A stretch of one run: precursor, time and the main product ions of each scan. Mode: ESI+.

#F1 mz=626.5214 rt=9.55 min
• 329.305 — 1.00
• 285.279 — 0.49
• 330.309 — 0.22
• 286.283 — 0.12
• 475.400 — 0.11
• 301.274 — 0.10
• 279.181 — 0.10
• 609.495 — 0.08
• 545.403 — 0.07
• 626.521 — 0.07
• 476.402 — 0.07
• 435.367 — 0.06
• 417.355 — 0.05
• 610.500 — 0.04
• 347.317 — 0.04
• 359.316 — 0.04
• 546.404 — 0.03
• 331.308 — 0.03
• 280.184 — 0.02
• 501.374 — 0.02
• 287.285 — 0.02
• 302.278 — 0.02

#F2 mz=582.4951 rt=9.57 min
• 285.279 — 1.00
• 315.290 — 0.87
• 257.248 — 0.29
• 316.292 — 0.23
• 286.283 — 0.22
• 329.305 — 0.17
• 431.373 — 0.12
• 565.470 — 0.09
• 330.308 — 0.08
• 373.332 — 0.08
• 582.493 — 0.07
• 566.470 — 0.07
• 391.341 — 0.06
• 432.379 — 0.05
• 501.375 — 0.05
• 392.346 — 0.05
• 258.252 — 0.04
• 449.386 — 0.03
• 374.334 — 0.03
• 507.427 — 0.03
• 317.296 — 0.03
• 377.218 — 0.03

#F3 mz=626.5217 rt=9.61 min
• 329.305 — 1.00
• 285.279 — 0.49
• 330.309 — 0.26
• 475.399 — 0.17
• 279.181 — 0.14
• 286.282 — 0.11
• 301.273 — 0.08
• 545.401 — 0.08
• 626.523 — 0.07
• 610.497 — 0.07
• 609.493 — 0.07
• 435.367 — 0.06
• 417.357 — 0.06
• 476.402 — 0.05
• 333.186 — 0.03
• 374.333 — 0.03
• 622.031 — 0.03
• 421.239 — 0.03
• 355.073 — 0.03
• 373.326 — 0.03
• 436.369 — 0.03
• 360.319 — 0.03

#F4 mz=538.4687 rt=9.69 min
• 329.305 — 1.00
• 285.279 — 0.26
• 271.264 — 0.24
• 330.310 — 0.20
• 387.347 — 0.19
• 377.215 — 0.12
• 333.189 — 0.09
• 521.441 — 0.07
• 388.351 — 0.06
• 272.265 — 0.06
• 286.283 — 0.06
• 421.238 — 0.05
• 522.444 — 0.04
• 331.309 — 0.04
• 536.576 — 0.04
• 463.400 — 0.04
• 353.305 — 0.03
• 378.220 — 0.03
• 262.252 — 0.03
• 347.316 — 0.03
• 334.190 — 0.03
• 443.299 — 0.03

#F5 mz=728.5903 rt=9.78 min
• 285.279 — 1.00
• 329.305 — 0.63
• 728.591 — 0.30
• 286.282 — 0.20
• 519.425 — 0.18
• 330.309 — 0.13
• 323.207 — 0.12
• 265.165 — 0.10
• 520.429 — 0.09
• 373.332 — 0.08
• 711.562 — 0.08
• 587.504 — 0.07
• 461.383 — 0.07
• 724.602 — 0.06
• 479.395 — 0.05
• 257.247 — 0.04
• 588.511 — 0.03
• 287.285 — 0.03
• 462.387 — 0.02
• 391.343 — 0.02
• 712.562 — 0.02
• 331.311 — 0.02

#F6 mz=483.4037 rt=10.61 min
• 483.403 — 1.00
• 480.549 — 0.05
• 479.259 — 0.03
• 481.287 — 0.03
• 480.264 — 0.02
• 481.424 — 0.02
• 481.352 — 0.02
• 481.554 — 0.02
• 481.389 — 0.02
• 480.406 — 0.01
• 481.085 — 0.01
• 325.210 — 0.01
• 479.409 — 0.01
• 283.173 — 0.01
• 466.312 — 0.01

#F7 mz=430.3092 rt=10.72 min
• 430.309 — 1.00
• 359.222 — 0.07
• 427.342 — 0.03
• 360.225 — 0.02
• 311.297 — 0.02
• 427.303 — 0.01
• 361.231 — 0.01
• 428.345 — 0.01
• 296.200 — 0.01
• 309.278 — 0.01
• 315.215 — 0.01

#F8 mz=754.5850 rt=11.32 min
• 556.510 — 1.00
• 574.521 — 0.61
• 538.499 — 0.59
• 276.269 — 0.50
• 557.513 — 0.32
• 280.264 — 0.30
• 736.574 — 0.28
• 394.333 — 0.22
• 575.523 — 0.21
• 539.502 — 0.17
• 737.576 — 0.17
• 376.321 — 0.16
• 558.522 — 0.15
• 259.242 — 0.12
• 526.499 — 0.10
• 277.273 — 0.10
• 510.504 — 0.09
• 294.280 — 0.09
• 671.522 — 0.09
• 559.527 — 0.06
• 377.325 — 0.06
• 544.509 — 0.05

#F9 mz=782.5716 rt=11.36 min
• 782.573 — 1.00
• 780.554 — 0.05
• 777.570 — 0.01
• 778.572 — 0.01
• 721.479 — 0.01
• 520.341 — 0.01
• 778.539 — 0.01
• 779.541 — 0.01
• 597.487 — 0.01

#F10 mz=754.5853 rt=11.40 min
• 556.510 — 1.00
• 574.520 — 0.59
• 538.499 — 0.57
• 276.269 — 0.52
• 280.264 — 0.34
• 736.573 — 0.32
• 557.513 — 0.29
• 575.523 — 0.24
• 394.332 — 0.23
• 539.502 — 0.21
• 737.576 — 0.20
• 558.522 — 0.18
• 376.321 — 0.17
• 277.272 — 0.10
• 294.279 — 0.10
• 526.499 — 0.10
• 259.243 — 0.10
• 510.504 — 0.08
• 559.526 — 0.07
• 576.526 — 0.05
• 395.336 — 0.05
• 671.521 — 0.05

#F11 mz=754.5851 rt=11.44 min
• 556.510 — 1.00
• 574.521 — 0.68
• 538.499 — 0.66
• 276.269 — 0.54
• 557.513 — 0.34
• 280.264 — 0.33
• 736.574 — 0.29
• 394.332 — 0.28
• 575.524 — 0.23
• 737.576 — 0.19
• 539.502 — 0.19
• 376.322 — 0.18
• 259.243 — 0.16
• 558.523 — 0.14
• 294.280 — 0.10
• 510.504 — 0.10
• 277.273 — 0.10
• 526.498 — 0.09
• 395.337 — 0.07
• 559.529 — 0.07
• 281.267 — 0.07
• 277.253 — 0.05

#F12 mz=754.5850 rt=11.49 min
• 556.510 — 1.00
• 538.499 — 0.70
• 574.520 — 0.69
• 276.269 — 0.55
• 280.264 — 0.42
• 736.573 — 0.36
• 557.513 — 0.34
• 394.332 — 0.27
• 575.524 — 0.27
• 539.502 — 0.23
• 737.577 — 0.22
• 558.522 — 0.17
• 376.321 — 0.16
• 259.242 — 0.14
• 277.272 — 0.14
• 510.505 — 0.14
• 526.498 — 0.12
• 294.279 — 0.09
• 336.290 — 0.07
• 559.528 — 0.07
• 395.335 — 0.07
• 540.509 — 0.06

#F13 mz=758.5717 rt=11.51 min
• 556.509 — 1.00
• 758.572 — 0.88
• 276.269 — 0.83
• 538.499 — 0.70
• 574.520 — 0.68
• 557.513 — 0.58
• 280.264 — 0.54
• 756.555 — 0.49
• 539.501 — 0.38
• 575.522 — 0.35
• 736.571 — 0.31
• 394.332 — 0.29
• 737.576 — 0.28
• 558.521 — 0.24
• 376.321 — 0.24
• 277.273 — 0.23
• 510.503 — 0.15
• 259.243 — 0.13
• 673.536 — 0.12
• 395.335 — 0.12
• 540.507 — 0.12
• 671.522 — 0.11

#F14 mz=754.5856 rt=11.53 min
• 556.509 — 1.00
• 538.499 — 0.71
• 574.520 — 0.70
• 276.269 — 0.54
• 736.573 — 0.36
• 557.513 — 0.33
• 280.264 — 0.33
• 575.522 — 0.26
• 539.501 — 0.25
• 394.332 — 0.24
• 737.576 — 0.23
• 376.321 — 0.20
• 558.522 — 0.17
• 259.243 — 0.14
• 277.272 — 0.12
• 526.498 — 0.12
• 510.504 — 0.11
• 294.279 — 0.10
• 559.527 — 0.08
• 281.267 — 0.07
• 395.336 — 0.06
• 544.509 — 0.06

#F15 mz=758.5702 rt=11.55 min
• 758.572 — 1.00
• 556.509 — 0.96
• 276.269 — 0.80
• 538.498 — 0.71
• 574.520 — 0.63
• 557.512 — 0.61
• 280.264 — 0.55
• 756.555 — 0.49
• 575.522 — 0.45
• 539.501 — 0.39
• 736.574 — 0.31
• 737.575 — 0.30
• 558.520 — 0.26
• 394.332 — 0.25
• 376.322 — 0.24
• 277.272 — 0.23
• 294.279 — 0.18
• 510.503 — 0.17
• 259.242 — 0.17
• 526.498 — 0.15
• 671.522 — 0.13
• 395.335 — 0.13

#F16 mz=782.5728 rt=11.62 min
• 782.572 — 1.00
• 780.554 — 0.03
• 520.340 — 0.01

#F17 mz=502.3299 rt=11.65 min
• 502.330 — 1.00
• 319.193 — 0.80
• 337.205 — 0.17
• 443.258 — 0.15
• 320.198 — 0.09
• 279.905 — 0.07
• 345.835 — 0.06
• 499.402 — 0.06
• 341.856 — 0.06
• 338.205 — 0.05
• 318.888 — 0.05
• 303.082 — 0.04
• 414.873 — 0.04
• 444.261 — 0.04

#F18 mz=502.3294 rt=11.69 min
• 502.329 — 1.00
• 319.194 — 0.57
• 337.205 — 0.25
• 320.196 — 0.11
• 443.256 — 0.10
• 338.208 — 0.07
• 271.144 — 0.05
• 323.181 — 0.05
• 284.073 — 0.04
• 315.097 — 0.04
• 321.213 — 0.04
• 416.686 — 0.04
• 448.891 — 0.04
• 422.852 — 0.04
• 410.766 — 0.04
• 362.115 — 0.04
• 364.834 — 0.03
• 368.120 — 0.03
• 336.170 — 0.03
• 255.155 — 0.03
• 337.232 — 0.03
• 252.171 — 0.03

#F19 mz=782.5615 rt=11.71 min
• 782.572 — 1.00
• 780.553 — 0.03
• 520.340 — 0.01

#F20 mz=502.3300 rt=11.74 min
• 502.330 — 1.00
• 319.194 — 0.70
• 337.205 — 0.24
• 320.199 — 0.10
• 500.309 — 0.09
• 351.115 — 0.08
• 339.207 — 0.08
• 335.167 — 0.08
• 443.257 — 0.07
• 287.063 — 0.07
• 451.372 — 0.06
• 294.838 — 0.06
• 331.172 — 0.06
• 338.209 — 0.06
• 322.203 — 0.05
• 302.821 — 0.05
• 415.829 — 0.05
• 381.832 — 0.05

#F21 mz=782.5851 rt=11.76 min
• 780.554 — 1.00
• 520.341 — 0.59

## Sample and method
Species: Fungus (unidentified, possibly Aspergillus)
Setting: brine lake
